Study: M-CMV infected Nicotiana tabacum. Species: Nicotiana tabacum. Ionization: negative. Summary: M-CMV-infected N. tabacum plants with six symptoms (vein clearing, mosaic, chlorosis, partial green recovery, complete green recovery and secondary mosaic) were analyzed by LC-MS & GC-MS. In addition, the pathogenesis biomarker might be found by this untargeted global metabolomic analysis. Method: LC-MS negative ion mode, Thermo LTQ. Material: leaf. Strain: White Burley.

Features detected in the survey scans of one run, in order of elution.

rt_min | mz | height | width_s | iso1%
3.75 | 243.1 | 2.1e3 | 5 | -
3.75 | 417.3 | 1.6e3 | 2 | -
3.75 | 297.2 | 1.3e3 | 43 | -
3.75 | 429.3 | 1.1e3 | 3 | 30
3.76 | 254.5 | 2.4e3 | 7 | -
3.76 | 625.3 | 2.4e3 | 3 | 44
3.76 | 565.3 | 1.2e3 | 2 | -
3.76 | 703.5 | 1.0e3 | 3 | 58
3.76 | 351.3 | 9.2e2 | 3 | -
3.76 | 328.3 | 7.6e2 | 4 | -
3.76 | 586.3 | 6.3e2 | 20 | -
3.77 | 938.2 | 3.7e3 | 2 | 48
3.77 | 337.2 | 2.7e3 | 2 | 27
3.77 | 291.3 | 2.0e3 | 3 | -
3.77 | 424.3 | 1.8e3 | 2 | -
3.77 | 587.4 | 1.5e3 | 2 | 35
3.77 | 86.2 | 1.0e3 | 11 | -
3.77 | 293.2 | 7.9e2 | 10 | -
3.77 | 841.0 | 6.9e2 | 5 | -
3.77 | 539.0 | 6.3e2 | 4 | -
3.78 | 576.5 | 1.8e3 | 2 | -
3.78 | 600.7 | 9.5e2 | 4 | -
3.78 | 292.4 | 8.0e2 | 4 | -
3.79 | 289.2 | 4.9e3 | 2 | -
3.79 | 444.4 | 2.7e3 | 2 | 29
3.79 | 577.5 | 1.9e3 | 2 | -
3.79 | 349.3 | 1.6e3 | 2 | -
3.79 | 373.1 | 1.5e3 | 3 | -
3.79 | 419.4 | 9.3e2 | 3 | -
3.79 | 388.7 | 6.8e2 | 9 | -
3.79 | 611.4 | 6.2e2 | 10 | -
3.79 | 533.3 | 2.0e3 | 2 | 29
3.79 | 696.4 | 1.6e3 | 2 | 50
3.79 | 387.3 | 1.5e3 | 3 | -
3.79 | 698.4 | 1.5e3 | 3 | 39
3.79 | 852.4 | 1.3e3 | 3 | -
3.79 | 497.4 | 7.0e2 | 4 | -
3.80 | 983.2 | 2.3e3 | 3 | 67
3.80 | 409.3 | 1.4e3 | 4 | 43
3.80 | 280.5 | 1.3e3 | 5 | -
3.80 | 415.3 | 1.3e3 | 3 | -
3.80 | 453.4 | 1.0e3 | 4 | -
3.80 | 720.4 | 8.1e2 | 5 | -
3.80 | 363.3 | 6.7e2 | 5 | -
3.80 | 367.3 | 6.6e2 | 7 | -
3.80 | 982.6 | 6.4e2 | 2 | -
3.81 | 820.4 | 5.1e3 | 3 | -
3.81 | 439.2 | 2.3e3 | 3 | -
3.81 | 441.1 | 1.7e3 | 3 | -
3.81 | 841.5 | 1.3e3 | 5 | -
3.81 | 160.2 | 1.1e3 | 4 | -
3.81 | 319.4 | 1.0e3 | 4 | -
3.81 | 864.5 | 7.4e2 | 6 | -
3.81 | 863.4 | 7.2e2 | 5 | -
3.81 | 435.2 | 7.1e2 | 6 | -
3.81 | 874.5 | 5.9e2 | 4 | -
3.82 | 857.3 | 5.0e3 | 3 | 60
3.82 | 856.5 | 1.8e3 | 3 | -
3.82 | 870.3 | 1.7e3 | 2 | 70
3.82 | 825.4 | 1.3e3 | 3 | -
3.82 | 833.7 | 1.1e3 | 3 | -
3.82 | 878.5 | 8.9e2 | 6 | -
3.82 | 623.3 | 8.6e2 | 10 | -
3.82 | 865.1 | 5.9e2 | 5 | -
3.83 | 339.3 | 2.0e3 | 3 | -
3.83 | 879.2 | 1.4e3 | 4 | 40
3.83 | 632.5 | 1.2e3 | 5 | 41
3.83 | 895.0 | 7.5e2 | 2 | -
3.83 | 901.0 | 6.8e2 | 5 | -
3.84 | 424.3 | 8.6e2 | 2 | -
3.84 | 636.6 | 7.8e2 | 3 | -
3.84 | 561.3 | 6.0e2 | 6 | -
3.84 | 613.5 | 7.6e2 | 4 | -
3.85 | 423.2 | 1.1e3 | 3 | -
3.85 | 713.2 | 8.7e2 | 12 | -
3.85 | 744.5 | 8.6e2 | 3 | -
3.85 | 656.7 | 6.8e2 | 5 | -
3.85 | 410.3 | 6.7e2 | 5 | -
3.85 | 793.5 | 6.3e2 | 4 | -
3.85 | 701.4 | 6.2e2 | 6 | -
3.86 | 301.2 | 4.6e3 | 2 | 14
3.86 | 111.1 | 2.1e3 | 11 | -
3.86 | 514.8 | 1.8e3 | 4 | -
3.86 | 527.2 | 1.5e3 | 3 | 39
3.86 | 391.3 | 1.4e3 | 2 | -
3.86 | 405.3 | 1.1e3 | 3 | 30
3.86 | 432.2 | 1.1e3 | 3 | -
3.86 | 521.4 | 7.7e2 | 5 | -
3.86 | 731.2 | 7.2e2 | 7 | -
3.86 | 772.3 | 6.8e2 | 4 | -
3.86 | 739.3 | 6.8e2 | 3 | 72
3.86 | 771.5 | 6.7e2 | 11 | -
3.86 | 954.6 | 6.3e2 | 3 | -
3.86 | 314.5 | 6.2e2 | 6 | -
3.86 | 741.5 | 6.1e2 | 5 | -
3.87 | 491.3 | 1.3e3 | 4 | -
3.87 | 220.3 | 1.2e3 | 4 | -
3.87 | 416.3 | 8.6e2 | 6 | -
3.87 | 527.5 | 8.6e2 | 7 | -
3.87 | 541.7 | 7.5e2 | 4 | -
